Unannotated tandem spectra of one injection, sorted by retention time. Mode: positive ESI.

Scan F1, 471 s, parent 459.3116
|MZ|INTENSITY|
|-----|-----|
|457.353|999|
|459.310|293|
|441.300|161|
|159.136|142|
|181.115|142|
|268.090|130|
|403.321|130|
|182.006|127|
|259.137|125|
|207.201|122|
|261.108|122|
|344.884|118|
|442.326|118|
|409.262|115|
|387.179|110|
|325.201|108|
|263.134|103|
|441.397|103|
|300.191|101|
|314.146|101|
|320.990|101|
|354.887|98|
|404.314|98|
|232.888|96|
|296.195|96|
|220.940|91|
|136.919|86|
|427.289|86|

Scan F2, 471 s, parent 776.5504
|MZ|INTENSITY|
|-----|-----|
|184.075|999|
|259.948|154|
|104.104|131|
|418.269|126|
|508.297|117|
|265.866|115|
|185.075|112|
|364.895|105|
|409.274|105|
|421.331|105|
|636.936|103|
|446.286|101|
|376.806|99|
|341.165|96|
|641.348|96|
|270.978|94|
|467.163|94|
|487.102|94|
|335.922|92|
|381.246|89|
|369.207|87|
|664.116|85|
|600.789|82|
|309.129|80|
|454.259|78|
|477.313|78|
|714.221|76|
|410.842|73|

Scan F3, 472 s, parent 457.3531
|MZ|INTENSITY|
|-----|-----|
|457.350|999|
|167.124|176|
|181.086|164|
|194.099|150|
|229.188|150|
|191.141|145|
|149.096|136|
|251.088|124|
|128.948|119|
|384.224|117|
|413.253|114|
|107.967|107|
|301.105|107|
|389.304|105|
|343.182|102|
|410.289|100|
|455.179|100|
|225.994|93|
|356.026|93|
|427.275|90|
|431.035|88|
|264.880|83|
|243.148|81|
|395.260|78|
|412.299|57|

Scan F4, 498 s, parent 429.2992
|MZ|INTENSITY|
|-----|-----|
|427.335|999|
|171.138|181|
|138.985|166|
|135.120|153|
|209.078|142|
|194.935|132|
|158.963|129|
|301.213|129|
|397.267|129|
|318.162|127|
|143.083|124|
|311.217|122|
|331.214|122|
|152.958|116|
|368.263|111|
|249.083|109|
|262.921|109|
|128.059|101|
|136.925|101|
|369.149|101|
|427.719|101|
|398.269|91|
|425.323|88|
|373.210|83|
|319.242|67|
|385.286|67|
|427.789|57|
|121.028|54|

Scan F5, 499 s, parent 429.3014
|MZ|INTENSITY|
|-----|-----|
|411.287|999|
|427.342|439|
|412.283|369|
|389.293|294|
|237.117|251|
|297.110|179|
|147.115|176|
|255.125|176|
|158.960|173|
|164.140|170|
|184.068|170|
|155.107|164|
|413.288|160|
|303.098|151|
|263.099|139|
|427.251|136|
|215.095|133|
|391.298|133|
|413.318|133|
|429.300|133|
|311.292|130|
|287.181|124|
|325.147|124|
|414.837|121|
|313.212|115|
|315.163|115|
|376.169|115|
|179.056|109|

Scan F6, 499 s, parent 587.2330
|MZ|INTENSITY|
|-----|-----|
|587.230|999|
|543.242|182|
|544.243|127|
|511.209|104|
|483.213|95|
|527.210|93|
|347.217|80|
|184.071|68|
|408.868|68|
|384.256|60|
|428.206|59|
|309.167|58|
|451.265|57|
|585.386|57|
|432.168|56|
|247.212|54|
|456.246|54|
|438.292|53|
|455.214|53|
|428.754|52|
|561.257|52|
|547.341|51|
|435.318|49|
|190.938|48|
|482.191|46|
|556.205|46|
|485.238|42|
|545.206|42|

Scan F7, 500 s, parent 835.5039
|MZ|INTENSITY|
|-----|-----|
|429.296|999|
|835.512|299|
|430.298|246|
|431.305|229|
|832.607|229|
|184.071|204|
|294.939|170|
|146.091|141|
|432.226|126|
|533.858|126|
|411.295|107|
|412.285|105|
|823.085|105|
|399.836|97|
|577.096|97|
|833.617|97|
|504.365|95|
|566.896|95|
|269.091|90|
|631.208|90|
|595.751|84|
|426.223|82|
|533.274|82|
|427.247|80|
|627.743|80|
|445.286|78|
|534.378|78|
|576.823|78|

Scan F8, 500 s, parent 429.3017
|MZ|INTENSITY|
|-----|-----|
|411.286|999|
|412.296|375|
|158.966|333|
|427.330|268|
|325.129|207|
|295.185|204|
|137.007|200|
|389.302|188|
|132.899|184|
|427.250|181|
|341.220|175|
|358.204|158|
|184.065|155|
|185.017|155|
|187.145|152|
|249.077|145|
|385.266|145|
|137.091|142|
|312.293|142|
|390.231|142|
|390.305|142|
|167.108|136|
|331.218|136|
|413.281|133|
|335.207|129|
|223.012|123|
|381.180|123|
|166.094|116|

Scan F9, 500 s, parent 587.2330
|MZ|INTENSITY|
|-----|-----|
|587.229|999|
|510.196|104|
|527.198|92|
|543.238|87|
|511.211|84|
|512.212|81|
|483.231|80|
|513.229|76|
|445.727|68|
|484.231|67|
|331.218|63|
|244.945|60|
|545.245|59|
|284.130|55|
|496.214|54|
|559.231|51|
|328.875|50|
|529.219|48|
|367.023|45|
|528.203|45|
|455.228|44|
|481.203|44|
|500.230|44|
|585.429|40|
|482.208|36|
|383.086|35|
|585.559|33|
|311.172|31|

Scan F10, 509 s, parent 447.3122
|MZ|INTENSITY|
|-----|-----|
|447.312|999|
|415.271|282|
|93.070|178|
|135.000|175|
|158.962|161|
|383.255|149|
|419.312|147|
|107.971|140|
|105.001|135|
|329.244|133|
|123.117|128|
|416.288|128|
|276.103|121|
|345.276|116|
|253.260|111|
|342.239|111|
|407.276|109|
|325.273|107|
|183.068|104|
|359.249|104|
|335.236|99|
|274.149|97|
|385.269|92|
|445.221|92|
|418.693|90|
|442.117|90|
|334.035|85|
|386.264|69|

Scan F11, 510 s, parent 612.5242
|MZ|INTENSITY|
|-----|-----|
|612.519|999|
|297.205|306|
|257.255|282|
|251.130|212|
|375.316|207|
|200.958|199|
|220.115|191|
|407.268|175|
|382.312|169|
|298.210|158|
|336.925|158|
|596.280|153|
|252.122|150|
|125.135|140|
|320.866|140|
|239.235|137|
|367.172|137|
|263.179|126|
|610.584|126|
|372.215|118|
|292.004|115|
|347.250|115|
|265.924|110|
|289.151|110|
|348.293|107|
|407.191|107|
|477.348|107|
|610.513|105|

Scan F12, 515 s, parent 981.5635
|MZ|INTENSITY|
|-----|-----|
|981.551|999|
|535.789|240|
|378.254|207|
|764.763|207|
|812.542|207|
|813.541|207|
|713.771|203|
|294.934|192|
|857.736|165|
|129.853|154|
|714.181|154|
|731.802|154|
|972.729|154|
|430.906|143|
|575.875|139|
|971.897|135|
|832.840|128|
|820.549|120|
|976.793|116|
|876.819|113|
|575.039|105|
|496.811|98|
|899.558|86|
|943.946|79|
|270.984|75|
|710.866|75|

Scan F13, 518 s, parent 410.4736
|MZ|INTENSITY|
|-----|-----|
|410.472|999|
|158.187|104|
|150.125|98|
|278.143|96|
|123.044|90|
|208.948|90|
|351.198|78|
|367.205|75|
|263.098|70|
|195.015|67|
|353.155|64|
|186.223|59|
|408.331|58|
|371.159|53|
|359.014|52|
|184.076|46|
|238.113|46|
|297.857|46|
|362.131|44|
|335.188|30|
|221.105|24|
|270.313|24|

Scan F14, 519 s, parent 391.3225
|MZ|INTENSITY|
|-----|-----|
|179.143|999|
|180.147|292|
|147.119|248|
|183.100|224|
|359.287|217|
|149.023|200|
|283.228|194|
|213.888|177|
|107.081|170|
|221.117|170|
|123.099|163|
|233.170|153|
|335.261|146|
|149.132|136|
|125.132|129|
|310.270|129|
|123.080|126|
|193.160|126|
|317.292|126|
|133.096|112|
|175.147|105|
|375.223|99|
|121.105|58|

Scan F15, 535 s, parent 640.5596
|MZ|INTENSITY|
|-----|-----|
|640.553|999|
|280.898|121|
|638.546|117|
|296.199|110|
|195.177|108|
|285.273|104|
|368.883|104|
|370.900|104|
|282.888|102|
|217.960|99|
|462.839|97|
|288.921|95|
|280.180|93|
|226.957|90|
|302.919|90|
|501.488|90|
|581.240|88|
|381.297|80|
|525.934|79|
|297.206|75|
|216.921|73|
|493.873|73|
|391.330|70|
|200.950|68|
|298.233|68|
|305.202|68|
|455.317|64|
|579.351|64|

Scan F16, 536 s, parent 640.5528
|MZ|INTENSITY|
|-----|-----|
|640.547|999|
|297.207|475|
|195.168|221|
|298.216|172|
|255.173|167|
|229.216|147|
|125.102|145|
|177.169|143|
|289.090|143|
|113.135|132|
|216.921|125|
|308.897|125|
|120.087|123|
|362.925|120|
|374.296|120|
|368.890|118|
|554.011|118|
|164.005|114|
|177.155|112|
|195.194|112|
|137.133|109|
|355.254|109|
|177.164|105|
|213.178|105|
|311.215|105|
|638.602|105|
|267.267|103|
|200.947|100|

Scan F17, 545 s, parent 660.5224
|MZ|INTENSITY|
|-----|-----|
|518.491|999|
|262.253|508|
|519.497|416|
|501.481|397|
|500.485|391|
|280.261|246|
|334.309|146|
|264.255|122|
|598.461|111|
|341.900|100|
|245.234|98|
|263.250|94|
|501.589|89|
|216.932|86|
|393.284|86|
|166.163|83|
|177.163|83|
|209.090|82|
|320.865|75|
|502.480|75|
|504.490|73|
|603.499|73|
|256.271|72|
|294.870|72|
|520.510|72|
|250.250|69|
|252.867|69|
|293.161|64|

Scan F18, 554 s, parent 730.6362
|MZ|INTENSITY|
|-----|-----|
|393.297|999|
|394.302|894|
|226.954|296|
|395.306|197|
|339.271|146|
|360.313|129|
|506.360|122|
|325.103|118|
|418.875|118|
|393.213|116|
|669.464|116|
|359.241|114|
|289.147|111|
|270.883|109|
|327.084|109|
|329.897|109|
|362.920|107|
|675.534|107|
|404.905|105|
|337.250|103|
|174.950|101|
|320.858|101|
|443.307|99|
|450.183|99|
|547.848|99|
|360.279|96|
|349.270|94|
|432.296|94|

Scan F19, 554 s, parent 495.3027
|MZ|INTENSITY|
|-----|-----|
|495.299|999|
|226.949|110|
|277.192|100|
|200.949|77|
|448.276|73|
|146.021|72|
|121.059|68|
|333.155|65|
|107.965|63|
|242.844|63|
|429.289|59|
|124.082|58|
|254.287|57|
|275.151|54|
|381.797|52|
|293.276|51|
|289.150|49|
|491.363|49|
|295.007|48|
|184.892|42|
|493.363|35|
|252.162|31|
|492.904|22|
|426.728|21|
|321.175|20|

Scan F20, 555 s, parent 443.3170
|MZ|INTENSITY|
|-----|-----|
|411.281|999|
|443.313|764|
|412.292|299|
|357.271|134|
|413.296|122|
|129.992|109|
|183.103|107|
|389.291|107|
|184.884|101|
|383.171|101|
|390.304|95|
|158.965|93|
|173.012|89|
|241.194|87|
|414.305|87|
|291.211|68|
|251.164|58|
|333.238|37|

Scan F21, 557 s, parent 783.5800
|MZ|INTENSITY|
|-----|-----|
|393.299|999|
|413.263|946|
|394.299|500|
|184.072|349|
|414.269|337|
|226.948|308|
|255.135|158|
|781.476|153|
|216.929|148|
|509.855|143|
|200.949|141|
|665.773|141|
|431.291|134|
|445.319|134|
|765.542|131|
|494.832|129|
|378.914|124|
|243.948|120|
|413.326|120|
|450.276|120|
|295.944|115|
|616.944|115|
|135.004|110|
|417.301|110|
|446.832|103|
|590.772|100|
|440.866|98|
|416.289|96|

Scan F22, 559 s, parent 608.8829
|MZ|INTENSITY|
|-----|-----|
|336.929|999|
|200.954|421|
|393.297|202|
|404.919|180|
|325.211|138|
|522.852|136|
|236.131|132|
|407.275|127|
|270.982|125|
|606.343|125|
|158.960|121|
|250.165|121|
|427.864|116|
|201.960|114|
|272.855|110|
|605.334|110|
|269.137|101|
|337.854|99|
|162.160|97|
|238.111|92|
|200.191|90|
|335.251|90|
|409.322|90|
|472.889|90|
|406.850|83|
|539.408|83|
|605.515|83|
|607.369|83|

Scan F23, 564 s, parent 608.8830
|MZ|INTENSITY|
|-----|-----|
|200.952|999|
|336.929|234|
|283.162|200|
|63.902|181|
|446.914|178|
|254.901|167|
|268.928|167|
|107.971|159|
|177.094|159|
|268.958|156|
|322.898|153|
|184.074|150|
|165.080|147|
|184.891|142|
|225.074|139|
|307.219|134|
|338.858|134|
|605.487|134|
|372.904|131|
|607.301|131|
|397.191|122|
|450.844|122|
|190.925|120|
|226.953|114|
|407.341|114|
|415.276|111|
|235.119|109|
|252.874|100|

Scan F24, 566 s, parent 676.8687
|MZ|INTENSITY|
|-----|-----|
|200.951|999|
|268.950|215|
|336.924|215|
|393.291|202|
|256.055|164|
|146.982|156|
|218.915|135|
|305.181|135|
|493.373|135|
|638.273|132|
|674.490|132|
|333.235|127|
|601.413|127|
|158.965|125|
|265.924|119|
|280.946|119|
|227.091|117|
|414.274|117|
|179.968|114|
|543.243|114|
|310.927|112|
|337.938|112|
|403.133|112|
|226.953|109|
|267.107|109|
|270.988|109|
|333.871|106|
|394.296|104|

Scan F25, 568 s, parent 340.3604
|MZ|INTENSITY|
|-----|-----|
|340.356|999|
|240.231|178|
|101.057|175|
|97.101|149|
|215.881|133|
|209.165|126|
|324.176|123|
|265.036|110|
|338.857|110|
|333.850|68|
|298.315|55|

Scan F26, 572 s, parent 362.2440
|MZ|INTENSITY|
|-----|-----|
|362.241|999|
|179.139|255|
|158.964|214|
|344.227|142|
|180.147|139|
|232.064|139|
|107.963|130|
|347.175|130|
|150.126|125|
|91.048|122|
|147.120|120|
|191.155|118|
|247.158|115|
|111.057|108|
|123.082|108|
|123.115|101|
|345.260|91|
|135.082|89|
|307.224|86|
|185.881|84|
|102.952|79|
|333.252|79|
|97.112|74|
|111.080|74|
|347.379|65|
|217.809|43|

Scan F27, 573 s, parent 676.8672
|MZ|INTENSITY|
|-----|-----|
|200.952|999|
|336.925|238|
|348.288|211|
|496.364|199|
|135.001|179|
|537.334|172|
|158.960|160|
|184.889|160|
|213.048|160|
|413.257|160|
|542.355|160|
|338.926|156|
|553.817|143|
|405.918|140|
|268.941|137|
|475.193|137|
|280.895|133|
|268.963|130|
|235.913|127|
|292.152|127|
|265.969|124|
|269.865|124|
|475.366|124|
|433.853|117|
|507.094|111|
|583.879|111|
|535.785|107|
|222.887|104|

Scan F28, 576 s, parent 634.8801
|MZ|INTENSITY|
|-----|-----|
|226.951|999|
|158.963|168|
|381.215|161|
|345.158|139|
|425.000|135|
|134.997|123|
|294.945|119|
|134.088|115|
|393.292|115|
|362.910|112|
|363.084|110|
|200.955|108|
|531.483|106|
|413.282|101|
|549.443|99|
|228.951|95|
|313.191|90|
|263.160|86|
|264.191|86|
|445.404|84|
|341.952|82|
|545.457|82|
|632.554|82|
|275.082|79|
|407.284|77|
|266.246|71|
|281.894|71|
|633.345|66|

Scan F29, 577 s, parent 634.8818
|MZ|INTENSITY|
|-----|-----|
|226.951|999|
|362.849|321|
|184.079|204|
|277.064|198|
|407.240|191|
|133.083|182|
|378.927|169|
|301.113|165|
|556.891|165|
|233.153|162|
|228.951|159|
|531.236|159|
|232.895|149|
|267.117|149|
|467.547|149|
|631.489|143|
|200.950|140|
|252.877|140|
|420.899|136|
|158.968|133|
|393.294|133|
|511.376|133|
|190.927|126|
|362.937|126|
|414.169|126|
|300.934|123|
|363.938|123|
|295.011|120|

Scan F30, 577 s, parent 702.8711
|MZ|INTENSITY|
|-----|-----|
|226.952|999|
|294.935|257|
|158.969|241|
|362.925|229|
|280.893|193|
|332.829|187|
|371.167|184|
|514.888|178|
|252.855|172|
|298.079|166|
|258.916|157|
|281.170|157|
|153.054|154|
|509.285|154|
|643.508|148|
|275.083|145|
|482.196|145|
|574.909|145|
|182.896|142|
|216.924|142|
|360.888|139|
|600.395|139|
|503.397|136|
|224.066|124|
|466.529|124|
|567.978|124|
|200.955|121|
|364.873|121|

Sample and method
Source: Acropora yongei
MS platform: maXis
Preparation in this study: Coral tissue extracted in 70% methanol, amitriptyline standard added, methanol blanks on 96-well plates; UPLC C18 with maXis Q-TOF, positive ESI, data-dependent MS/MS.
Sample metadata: extract: 70% methanol; material: coral tissue extract; method: C18 UPLC, positive ESI, maXis Q-TOF
Title: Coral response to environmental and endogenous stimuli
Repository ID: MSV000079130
